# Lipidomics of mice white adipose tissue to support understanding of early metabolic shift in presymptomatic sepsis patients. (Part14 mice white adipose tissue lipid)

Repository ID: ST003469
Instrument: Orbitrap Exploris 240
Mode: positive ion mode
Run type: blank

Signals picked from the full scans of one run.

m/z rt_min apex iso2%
331.916 0.55 5.9e4 -
564.359 0.56 2.3e5 -
608.386 0.56 1.8e5 -
412.210 0.56 1.7e5 -
485.113 0.56 1.3e5 -
652.412 0.56 1.0e5 -
278.893 0.56 6.9e4 -
696.438 0.56 6.7e4 -
411.094 0.56 6.2e4 -
275.197 0.56 5.5e4 -
327.201 0.57 2.3e5 -
257.101 0.57 2.1e5 -
371.241 0.57 2.0e5 -
305.157 0.57 1.9e5 -
560.872 0.57 1.6e5 -
325.173 0.57 1.5e5 -
235.119 0.57 1.5e5 -
267.077 0.57 1.4e5 -
300.202 0.57 1.3e5 -
559.132 0.57 1.2e5 -
275.111 0.57 1.1e5 -
371.227 0.57 1.0e5 -
356.909 0.57 9.8e4 -
267.132 0.57 8.6e4 -
554.855 0.57 6.2e4 -
319.199 0.58 1.9e5 -
261.112 0.58 1.4e5 -
316.212 0.58 7.5e4 -
297.217 0.58 7.5e4 -
523.324 0.58 5.5e4 -
1039.633 0.58 4.9e4 -
225.110 0.59 1.4e5 -
311.233 0.59 1.3e5 -
231.120 0.59 1.3e5 -
210.110 0.59 1.1e5 -
272.944 0.59 7.1e4 -
301.141 0.59 6.8e4 -
267.180 0.59 6.4e4 -
325.249 0.60 1.8e5 -
220.935 0.60 1.4e5 -
287.147 0.60 8.6e4 -
486.867 0.60 7.9e4 -
283.152 0.60 7.1e4 -
269.136 0.60 7.0e4 -
253.143 0.60 5.7e4 -
362.866 0.60 5.4e4 -
321.168 0.60 5.0e4 -
418.880 0.62 1.3e5 -
339.264 0.62 1.1e5 -
368.243 0.62 9.6e4 -
466.176 0.62 7.6e4 -
263.164 0.62 7.5e4 -
255.158 0.62 7.4e4 -
1040.632 0.62 5.7e4 -
402.903 0.62 5.3e4 -
491.811 0.62 5.1e4 -
350.892 0.63 2.2e5 -
324.238 0.63 1.5e5 -
329.193 0.63 1.2e5 -
281.174 0.63 1.1e5 -
535.335 0.63 8.4e4 -
353.280 0.63 8.0e4 -
223.132 0.63 6.6e4 -
229.143 0.63 6.5e4 -
211.133 0.63 6.0e4 -
257.057 0.63 5.9e4 -
295.153 0.63 5.8e4 -
293.174 0.63 5.7e4 -
372.274 0.63 5.6e4 -
227.128 0.63 5.5e4 -
953.582 0.63 5.5e4 -
344.243 0.63 5.4e4 -
209.117 0.63 5.4e4 -
833.509 0.63 4.9e4 -
260.203 0.64 1.9e5 -
225.148 0.64 7.7e4 -
259.207 0.64 6.7e4 -
279.158 0.64 6.3e4 -
265.142 0.64 6.3e4 -
267.158 0.64 6.0e4 -
264.232 0.65 1.1e5 -
209.154 0.65 7.3e4 -
232.227 0.65 6.1e4 -
304.264 0.66 1.7e5 109
265.201 0.66 1.2e5 -
207.159 0.66 1.0e5 -
265.180 0.66 8.0e4 -
291.195 0.66 7.4e4 -
207.138 0.66 6.5e4 -
290.269 0.67 1.9e5 -
248.222 0.67 8.4e4 -
425.311 0.67 8.3e4 -
283.190 0.67 8.3e4 -
239.164 0.67 7.4e4 -
235.169 0.67 6.0e4 -
381.311 0.67 5.8e4 -
250.178 0.68 1.8e5 -
498.364 0.68 1.7e5 -
311.222 0.68 8.1e4 -
237.148 0.68 6.6e4 -
